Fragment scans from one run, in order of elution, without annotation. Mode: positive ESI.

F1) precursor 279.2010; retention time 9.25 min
M/Z	Rel. Int. (%)
67.0549	9
68.0584	1
77.0386	3
79.0565	5
81.0715	14
93.0696	3
93.0790	3
95.0864	12
105.0727	3
107.0848	5
109.0992	5
109.1087	1
111.0818	1
117.0632	1
119.0799	1
119.0887	3
121.0707	1
121.1087	1
123.0790	1
123.1194	2
125.1095	1
131.0848	2
131.0979	2
135.1164	3
139.0951	1
149.1289	1
149.1370	3
165.0699	1
165.0778	1
173.0594	4
179.0929	1
195.1273	2
201.0480	100
202.0517	7
251.1418	1

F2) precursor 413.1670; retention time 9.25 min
M/Z	Rel. Int. (%)
120.0909	41
123.0423	42
133.0635	35
145.0955	44
153.0629	43
155.0737	40
157.1113	38
160.0815	36
171.1120	45
174.1357	40
190.1226	51
200.1700	47
201.1628	43
203.1161	42
209.0778	100
209.0857	55
210.0815	34
217.1335	49
247.1293	97
250.1371	92
256.1755	43
258.1518	40
259.1765	45
295.1140	41
297.0453	91
297.2747	38
302.2161	35
324.3424	48
329.2108	38
330.8690	63
331.1672	57
356.1909	63
373.0507	35
373.2050	51
385.1681	66
406.2318	35

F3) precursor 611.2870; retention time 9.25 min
M/Z	Rel. Int. (%)
107.0430	28
121.1008	45
121.1129	56
124.0818	27
139.0823	51
139.1125	49
151.0891	30
171.1040	27
242.1600	42
254.1614	27
256.1566	30
261.2142	36
264.2371	39
285.1099	31
333.2191	47
345.2791	43
347.2839	26
357.1515	64
399.7687	30
409.1824	49
416.7175	100
419.1477	28
420.7279	29
447.3117	26
458.3260	28
463.2478	28
465.3207	61
476.3055	55
501.2674	30
539.7994	39
551.3326	27
574.4005	28
576.3282	27
584.3824	28
594.3420	38
594.3734	44

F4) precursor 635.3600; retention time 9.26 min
M/Z	Rel. Int. (%)
100.1135	3
103.0363	9
103.0428	7
103.0470	3
131.0707	3
133.0824	4
147.0750	3
147.0975	3
189.0999	2
205.1235	4
209.1554	5
277.2055	2
278.1753	100
279.1805	4
322.2025	20
323.2019	3
336.2443	2
366.2330	8
410.2416	3
410.2628	6
411.2702	5
417.3528	3
423.2556	3
452.3360	3
454.2744	2
479.2627	3
535.4038	2
575.3546	3
595.2610	2
599.3923	2
617.3365	5
618.3408	10
619.3305	3
620.3415	3
621.9003	5
635.3646	61

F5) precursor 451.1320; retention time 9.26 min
M/Z	Rel. Int. (%)
57.0757	47
135.1220	37
163.1500	35
173.1076	42
179.1073	55
180.1486	40
189.0966	76
195.1405	80
203.0904	64
205.0624	58
209.1511	100
221.1026	37
236.2465	53
237.1479	63
242.1396	51
248.2048	48
250.1614	65
265.1830	37
285.1234	72
288.1573	39
290.1765	40
309.2552	37
317.2134	53
325.2257	37
333.2626	38
349.1967	40
351.1697	46
363.2191	36
389.3165	58
390.3260	57
392.2608	48
393.2675	83
396.2166	45
418.6708	62
433.3241	65
440.3992	36

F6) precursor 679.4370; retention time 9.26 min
M/Z	Rel. Int. (%)
218.1182	37
235.1353	37
268.1424	51
273.1631	40
278.1718	70
287.1484	47
291.1571	51
296.2531	36
333.1761	57
349.2194	60
356.2739	34
357.1444	49
366.2190	39
367.2352	33
397.2493	41
410.2678	39
423.2956	100
427.2290	41
502.7603	37
515.7802	39
522.2836	34
542.2911	78
547.3402	37
565.0753	53
565.3597	62
586.6482	46
596.3056	43
605.8512	53
621.4021	49
628.8725	36
639.1780	40
645.3948	33
662.3691	60
662.4211	83
663.3994	51
671.9256	44

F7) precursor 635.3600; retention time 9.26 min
M/Z	Rel. Int. (%)
103.0389	20
104.0519	6
107.0811	5
123.0901	6
147.0652	14
147.1086	12
175.1136	5
191.0958	7
191.1248	5
205.1260	5
223.0923	4
251.1232	6
263.2092	8
276.2167	6
278.1752	100
279.1455	8
279.1865	10
322.2050	19
347.2366	4
366.2306	17
381.2829	5
410.2525	12
454.2833	8
462.7407	8
495.3181	5
506.7434	6
513.1685	6
519.8151	5
535.3643	6
548.8470	5
561.2498	6
617.3599	9
618.2823	5
618.3380	8
618.3602	14

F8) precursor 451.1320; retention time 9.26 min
M/Z	Rel. Int. (%)
85.0645	46
104.0518	30
123.0798	28
124.0839	30
125.1007	30
130.9657	42
135.1228	29
155.0910	32
177.1460	67
180.1470	30
207.1100	30
211.0965	29
239.1447	28
250.1904	39
280.2262	51
291.2378	31
292.2324	47
293.2019	29
295.2104	48
313.1587	29
331.1819	86
336.1874	44
343.7075	41
349.9445	38
351.2433	29
354.2289	100
359.2434	30
382.1274	41
388.3381	49
389.3070	39
406.3499	35
407.3257	44
411.2272	29
415.3809	40
434.2088	30
434.3026	39

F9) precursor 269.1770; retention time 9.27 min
M/Z	Rel. Int. (%)
83.0790	16
93.0744	41
105.0763	22
123.1281	16
128.0665	19
129.0651	16
131.0848	21
142.0784	29
153.0685	24
153.0920	19
165.0724	88
167.0827	17
169.0952	17
176.0791	29
179.0975	46
180.0936	40
181.1024	46
185.1222	19
192.1060	17
193.0966	18
195.1125	56
195.1279	60
196.1213	43
199.1117	21
199.1366	29
200.1054	36
200.1468	22
205.1043	19
212.1024	21
214.1659	42
228.0583	16
228.1340	41
228.1446	100
252.1806	21
253.0940	18
254.1177	41

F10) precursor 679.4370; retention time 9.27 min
M/Z	Rel. Int. (%)
95.0846	36
103.0386	67
123.0776	32
147.0635	47
163.1018	32
181.1246	35
222.1196	30
231.1433	33
267.1093	30
267.1636	31
278.1692	85
278.1820	43
279.1907	100
303.1356	35
322.2057	63
323.2030	42
325.1495	30
357.1480	50
367.2390	30
381.2716	38
390.2595	41
410.2543	43
421.2854	50
422.8068	37
428.3198	31
437.2303	31
444.7434	35
467.5050	43
490.7892	37
574.7743	34
593.3558	42
597.3626	38
619.3921	32
643.8878	32
662.2902	39
662.3865	81

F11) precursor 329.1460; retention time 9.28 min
M/Z	Rel. Int. (%)
107.0956	17
120.0432	7
136.0872	8
137.0642	9
143.0884	9
155.0873	17
157.0659	8
158.0983	8
159.1160	11
161.0944	8
161.1434	17
165.0713	10
167.1331	14
177.1325	8
179.0831	13
182.1138	10
185.0985	9
195.1197	100
199.1117	8
199.1208	16
209.0950	18
210.1393	9
212.1506	8
218.1083	8
223.1126	38
223.1493	20
224.1518	19
233.1264	8
233.1391	14
234.1433	9
251.1408	64
252.1420	18
254.1254	13
279.1500	11
280.1478	13
288.2467	10

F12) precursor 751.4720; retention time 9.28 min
M/Z	Rel. Int. (%)
117.0932	1
180.1104	1
194.1248	1
322.1428	2
357.1516	1
397.1477	1
416.2238	2
417.2623	1
419.2389	1
476.2828	1
527.3191	1
532.3197	1
554.1407	2
589.6923	1
596.8586	1
599.3440	1
626.7079	2
631.7714	1
653.3701	1
660.9362	1
662.3781	1
669.3052	3
669.3284	2
670.3103	2
670.8135	1
679.4554	2
694.4002	1
696.3855	1
696.8761	1
706.3929	1
730.3823	1
733.4092	1
733.5084	1
734.5051	1
735.4162	1
751.4814	100

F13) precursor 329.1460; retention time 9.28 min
M/Z	Rel. Int. (%)
83.0889	18
105.0798	12
120.0416	19
129.0708	19
145.0677	16
158.0983	20
165.0798	16
167.0813	13
167.0901	26
171.0847	14
181.0958	17
181.1054	38
182.1095	21
187.1444	22
188.0881	14
189.1257	13
191.0923	17
193.0962	18
195.1047	14
195.1189	100
196.1146	16
196.1223	30
206.1277	15
209.0973	13
209.1333	25
221.0773	17
223.1134	94
223.1481	35
224.1064	16
227.1103	14
239.1046	12
249.0976	13
251.1422	97
251.1514	36
269.1590	19
312.2114	16

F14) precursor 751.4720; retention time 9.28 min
M/Z	Rel. Int. (%)
109.0625	1
123.0831	1
139.0677	1
166.0905	1
175.1182	1
179.1043	1
189.1321	1
210.1491	1
235.1376	2
298.1428	2
303.1205	1
311.2087	1
357.1433	1
408.8806	1
411.2455	1
417.1923	1
417.2120	1
417.2415	1
420.3475	1
440.2467	1
471.0009	2
482.6985	1
503.2323	1
514.3873	1
561.2360	1
585.8022	1
664.3210	1
669.2993	2
669.3376	2
671.3174	1
673.4229	1
690.4833	1
702.8700	1
733.9406	1
735.4571	2
751.4795	100

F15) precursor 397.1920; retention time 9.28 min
M/Z	Rel. Int. (%)
97.1062	1
105.0717	1
109.1000	3
109.1057	1
121.1083	2
147.1213	2
151.1226	1
157.0861	1
160.0391	2
165.1120	1
183.0643	1
217.1590	2
232.1459	2
238.1310	2
281.2607	1
297.2079	2
314.1372	1
314.1861	1
315.1817	1
341.6731	3
356.1589	10
357.1473	100
357.2113	2
368.2265	2
370.2536	1

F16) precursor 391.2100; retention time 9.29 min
M/Z	Rel. Int. (%)
83.0895	34
95.0860	70
99.0837	44
119.0874	41
123.0875	53
130.0680	42
135.1197	35
137.1396	74
143.0890	33
153.1324	32
157.1042	41
161.1340	34
165.0905	53
166.1290	31
194.0511	32
195.1022	42
204.1362	32
212.1682	61
223.0730	38
228.1659	35
237.1530	32
247.1336	41
249.1069	52
251.1495	42
254.2055	51
275.1393	37
293.2035	37
295.1536	100
307.2055	32
333.2351	48
335.1876	42
351.1479	37
351.1612	60
355.2356	31
374.2286	32
374.2488	45

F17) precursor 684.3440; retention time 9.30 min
M/Z	Rel. Int. (%)
109.0786	100
122.1000	33
133.0682	36
137.1000	52
140.1132	26
154.1408	35
156.1171	27
173.1445	29
211.2194	44
319.1967	28
369.2262	34
371.1655	30
382.0362	34
415.0051	38
447.2639	33
472.2719	29
486.2040	27
491.7484	36
501.2999	30
534.7790	28
545.3611	38
547.6324	31
548.3661	30
568.2286	40
571.3641	28
609.8428	35
615.3176	30
617.0833	39
644.3181	68
644.3610	42
647.4048	54
662.8801	28
666.3909	54
667.3123	27
675.3175	41
675.8887	32

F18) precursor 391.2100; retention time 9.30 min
M/Z	Rel. Int. (%)
91.0525	47
97.0734	68
105.0700	33
109.0689	42
109.0767	100
109.1038	57
115.0529	37
123.1248	72
124.0508	32
127.1114	43
133.1016	47
161.0978	32
176.1232	50
179.1092	43
182.0451	41
183.1254	41
189.1320	55
193.0807	66
223.1962	65
237.1497	45
240.1529	42
244.2095	39
246.1333	44
253.1227	42
262.7984	37
291.1609	37
305.1522	33
306.1868	35
307.1964	41
309.1385	34
330.1665	55
333.2135	68
334.2095	37
346.2694	34
348.1488	43
351.2241	52

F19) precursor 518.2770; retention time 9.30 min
M/Z	Rel. Int. (%)
109.1016	27
123.0804	44
147.1155	17
190.1737	18
250.2209	19
257.1172	64
257.1404	23
261.1433	27
275.1724	53
276.1681	20
289.1274	33
289.1475	57
303.1773	30
306.1807	46
317.1346	28
318.1954	19
331.1589	27
334.1838	21
335.1860	58
344.1481	22
349.1996	22
350.1680	37
353.1337	23
354.1231	20
355.1252	20
358.3437	18
363.1770	100
364.1862	33
395.1940	20
397.6799	21
432.7626	20
457.3438	18
459.2987	29
483.3505	19
501.2284	26
501.3348	25

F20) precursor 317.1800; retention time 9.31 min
M/Z	Rel. Int. (%)
69.0707	13
81.0720	47
105.0694	25
114.0568	14
120.0930	19
132.0784	15
135.0862	26
139.0166	17
148.1061	26
148.9754	26
152.9499	14
155.0884	14
156.0933	14
160.0827	15
160.0955	15
160.1125	17
161.0956	14
167.0765	17
171.1199	32
173.1298	14
177.0929	14
184.1267	25
186.1374	14
188.1060	15
189.0273	19
215.1499	27
221.0940	15
246.1063	15
262.1417	100
262.1530	57
274.0194	41
277.0251	21
277.2352	14
297.1982	16
300.1796	24
317.1845	37

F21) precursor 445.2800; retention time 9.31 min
M/Z	Rel. Int. (%)
100.1112	21
123.0794	37
123.0856	41
155.1030	21
164.1155	24
174.1167	34
177.1275	23
191.1434	36
207.1523	25
213.1355	21
216.1802	21
222.1567	68
233.1307	100
237.1648	39
250.2276	29
256.1792	25
261.1455	32
271.1399	23
299.1914	25
320.2022	24
327.1860	23
333.1276	30
341.2566	32
345.2097	39
359.3398	24
364.0666	51
365.1089	23
385.2459	42
387.2419	36
388.2489	28
392.2602	29
393.2441	35
401.2361	32
411.2464	23
427.2572	32
428.2859	68

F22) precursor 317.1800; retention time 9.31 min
M/Z	Rel. Int. (%)
69.0774	11
93.0694	8
105.0683	17
105.0773	9
107.0962	24
109.0680	9
112.9986	14
119.0798	8
123.0863	12
127.0571	9
130.0723	8
134.0963	13
145.0983	9
150.0935	12
159.1117	13
159.1194	13
160.1015	9
164.0437	8
164.1474	10
165.1226	9
168.0855	11
183.1179	9
187.1237	10
191.0839	8
191.1396	10
192.1442	18
201.1227	8
207.0366	10
211.1567	12
245.1624	10
262.1458	100
262.2232	10
265.1455	10
275.2483	8
276.2275	23
300.2012	17

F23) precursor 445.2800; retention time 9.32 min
M/Z	Rel. Int. (%)
94.0772	7
119.0831	11
120.0858	8
133.1074	9
135.1209	9
175.1065	14
187.0129	10
193.0836	14
203.1441	11
205.1295	18
231.1671	10
233.1549	11
235.1723	8
251.1189	9
272.1714	15
277.1498	16
283.0802	9
287.2203	8
304.2425	12
312.2178	8
329.2128	11
339.7252	9
344.1443	9
373.2756	9
385.2239	10
387.2089	10
387.2437	30
391.2659	12
401.2321	10
401.2720	9
402.2990	9
404.1982	10
404.7794	11
411.2246	10
428.2453	10
445.2783	100

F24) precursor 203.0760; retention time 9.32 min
M/Z	Rel. Int. (%)
91.0545	38
105.0686	82
105.0741	33
115.0528	39
117.0714	33
121.0603	20
121.0696	46
128.0632	68
131.0840	24
132.0560	21
133.0609	21
133.1013	30
141.0695	59
142.0789	100
144.0561	30
145.0669	96
145.1019	19
146.0689	85
146.0786	73
152.0617	24
156.0634	27
157.1054	21
159.0836	20
160.0839	31
160.0945	19
161.0943	70
161.1015	32
165.0698	23
169.0642	35
170.0741	78
171.0811	20
173.0616	24
174.0673	66
175.0803	21
185.0966	52
203.0748	20

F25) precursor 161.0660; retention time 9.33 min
M/Z	Rel. Int. (%)
77.0302	4
77.0393	27
77.0459	4
79.0552	21
80.0567	5
91.0511	29
91.0579	25
92.0596	4
93.0701	4
103.0564	56
104.0582	11
105.0703	89
106.0770	15
107.0467	6
115.0576	19
116.0651	4
117.0696	38
121.0659	51
121.0734	41
122.0694	7
127.0452	6
127.0534	24
128.0595	31
128.0725	6
129.0689	13
129.0751	4
131.0489	77
131.0822	7
132.0546	14
132.0646	4
133.0612	9
133.1021	4
145.0655	66
145.0739	13
146.0718	100
147.0774	6

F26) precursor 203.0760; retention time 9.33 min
M/Z	Rel. Int. (%)
91.0541	10
105.0700	38
105.0756	20
115.0532	24
117.0710	14
119.0871	27
121.0666	48
127.0604	12
128.0628	44
129.0708	29
131.0516	21
133.0993	24
133.1069	12
141.0696	21
141.0773	16
142.0770	61
143.0844	17
145.0657	65
146.0721	70
147.0776	18
157.0612	8
158.0771	9
159.0793	9
160.0846	9
160.0923	21
161.0966	100
169.0675	17
170.0746	56
173.0587	16
174.0653	30
174.0752	22
175.0778	15
185.0913	12
185.0997	21
188.0854	22
203.0795	12

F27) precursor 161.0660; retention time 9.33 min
M/Z	Rel. Int. (%)
77.0394	5
77.0439	6
78.0501	5
79.0519	7
79.0585	8
91.0555	12
93.0751	8
102.0514	8
103.0523	29
103.0611	19
105.0700	56
105.0786	14
115.0540	27
116.0620	10
117.0696	25
117.0772	13
118.0742	5
118.0826	14
121.0661	77
122.0764	6
127.0580	5
128.0631	51
129.0693	9
131.0506	100
131.0846	18
132.0466	5
132.0570	15
132.0630	5
133.1018	12
141.0708	5
142.0820	8
145.0588	21
145.0647	49
146.0727	60
146.0852	10
147.0813	11

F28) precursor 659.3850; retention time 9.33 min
M/Z	Rel. Int. (%)
123.0820	71
131.0805	51
193.1277	45
195.1018	41
195.1470	67
244.1756	41
286.1480	53
297.2061	67
322.1744	42
345.1821	40
375.2455	44
383.2021	51
399.2221	44
400.2539	53
405.1147	44
409.9610	49
425.2917	100
474.8085	45
486.3391	91
491.1916	53
503.2368	69
529.3398	51
534.7797	79
561.3628	48
562.3427	36
577.0459	47
589.5646	36
601.4329	51
605.5025	40
618.3717	42
623.3888	36
624.3887	39
641.3789	45

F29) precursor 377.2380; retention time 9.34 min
M/Z	Rel. Int. (%)
83.0891	15
109.0671	20
110.1005	13
123.0829	29
123.1094	28
133.9461	17
135.0819	18
143.0896	17
157.1015	21
159.0882	15
164.0822	39
168.0909	21
169.0178	13
173.0997	17
176.1534	13
177.0195	13
184.1340	19
193.0740	15
223.1512	17
229.1654	16
235.1361	21
239.1189	22
239.1349	28
277.1544	14
277.1625	24
289.2494	55
289.2581	26
290.2586	54
304.1971	27
305.2064	14
318.2476	14
319.2233	18
359.2239	21
359.2544	87
360.2243	19
360.2596	100

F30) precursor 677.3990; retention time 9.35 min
M/Z	Rel. Int. (%)
119.0879	3
125.0582	2
151.0878	4
232.1342	3
239.1574	2
243.1875	2
252.1895	2
282.2330	2
293.2108	3
303.1955	3
358.2233	2
361.2494	2
374.1723	2
477.2929	3
478.5804	4
485.3039	3
491.2652	2
509.2872	2
513.6904	3
557.8317	2
573.0280	2
577.3571	3
617.4060	2
633.2313	3
637.3982	3
641.4052	2
649.3243	2
654.4214	2
656.3593	3
656.3850	2
660.3286	2
660.4218	3
660.4568	4
661.3768	2
669.8634	2
677.4081	100

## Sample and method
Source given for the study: cover crops
Preparation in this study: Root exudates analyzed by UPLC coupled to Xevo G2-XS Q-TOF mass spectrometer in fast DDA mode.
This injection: material: root exudate
Title: CoverCrop RootExudates LCMS/MS DDA
